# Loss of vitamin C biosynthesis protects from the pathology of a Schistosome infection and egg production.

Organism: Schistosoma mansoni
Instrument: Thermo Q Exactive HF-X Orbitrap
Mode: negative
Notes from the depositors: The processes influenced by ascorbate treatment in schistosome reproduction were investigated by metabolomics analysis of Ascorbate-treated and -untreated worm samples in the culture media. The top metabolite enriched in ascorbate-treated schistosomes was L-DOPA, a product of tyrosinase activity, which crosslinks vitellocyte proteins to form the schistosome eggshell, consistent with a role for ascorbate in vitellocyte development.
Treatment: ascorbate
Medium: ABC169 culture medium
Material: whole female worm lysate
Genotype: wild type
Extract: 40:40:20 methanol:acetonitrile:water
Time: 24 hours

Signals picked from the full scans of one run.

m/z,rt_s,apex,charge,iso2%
255.225,223,1.2e5,-,-
179.056,224,3.0e5,-,-
255.230,224,2.7e5,-,-
105.017,224,1.8e5,-,-
499.238,224,1.2e5,2,-
196.065,226,1.1e5,-,-
192.067,228,5.5e5,1,-
169.018,228,1.8e5,-,-
275.104,228,1.2e5,-,-
155.002,229,2.6e6,-,-
87.046,229,4.5e5,-,-
293.151,229,1.8e5,-,-
198.954,229,1.2e5,-,-
130.939,231,2.5e5,-,-
74.025,231,1.7e5,-,-
194.046,231,1.4e5,-,-
255.226,231,1.1e5,-,-
265.120,231,1.0e5,-,-
83.025,232,2.0e5,-,-
129.083,232,1.1e5,-,-
137.036,233,2.2e6,-,-
241.120,233,1.1e6,1,-
188.093,233,1.1e5,-,-
80.965,234,4.0e5,-,-
129.057,234,2.9e5,-,-
132.038,234,2.3e5,-,-
261.125,234,1.4e5,-,-
85.015,234,9.6e4,-,-
156.991,236,2.6e6,-,-
227.140,236,4.6e5,-,-
190.054,236,3.8e5,-,-
127.897,236,2.0e5,-,-
180.067,237,5.2e5,-,-
99.010,237,2.5e5,-,-
208.062,237,1.2e5,-,-
178.051,238,1.3e6,-,-
249.063,238,1.3e5,-,-
649.783,239,2.4e5,-,-
158.970,239,9.1e4,-,-
203.095,240,1.3e5,-,-
229.012,240,1.1e5,-,-
137.036,241,2.5e6,-,-
143.108,241,2.8e5,-,-
131.037,241,1.2e5,-,-
395.194,241,9.3e4,-,-
128.943,242,5.0e5,-,-
255.089,242,1.5e5,-,-
431.212,242,1.4e5,-,-
236.093,242,1.3e5,-,-
561.247,242,1.3e5,-,-
124.004,242,9.6e4,-,-
87.045,244,1.8e6,-,-
105.019,244,1.4e5,-,-
132.935,244,1.3e5,-,-
308.979,244,1.2e5,-,-
210.041,244,1.0e5,-,-
192.103,244,9.7e4,-,-
107.036,245,1.1e5,-,-
155.046,245,1.1e5,-,-
267.093,245,1.0e5,-,-
279.135,245,9.7e4,-,-
129.941,245,9.6e4,-,-
188.057,245,9.5e4,-,-
302.959,245,9.5e4,-,-
141.018,245,9.1e4,-,-
326.111,246,2.4e6,1,-
348.093,246,1.4e5,-,-
134.077,246,9.4e4,-,-
235.109,247,2.1e5,-,-
74.025,247,1.9e5,-,-
136.991,247,1.4e5,-,-
207.051,247,1.0e5,-,-
375.131,247,9.1e4,-,-
130.939,249,2.8e6,-,-
266.090,249,7.9e5,-,-
302.066,249,5.5e5,1,34
142.998,249,2.1e5,-,-
128.944,250,2.0e5,-,-
146.025,250,1.8e5,-,-
221.093,250,1.7e5,-,-
134.018,250,1.4e5,-,-
231.135,252,1.4e6,1,-
176.039,252,4.6e5,-,-
177.023,252,2.0e5,-,-
145.014,252,1.4e5,-,-
221.067,252,9.1e4,-,-
152.035,253,4.1e5,-,-
186.114,253,1.8e5,-,-
227.051,253,1.2e5,-,-
103.004,253,9.4e4,-,-
119.011,253,9.2e4,-,-
73.029,254,2.1e6,-,-
93.046,254,5.5e5,-,-
141.014,254,1.0e5,-,-
206.997,254,9.8e4,-,-
366.146,255,1.8e5,-,-
255.227,255,1.2e5,-,-
137.996,255,9.6e4,-,-
164.986,256,4.7e5,-,-
251.104,256,2.1e5,-,-
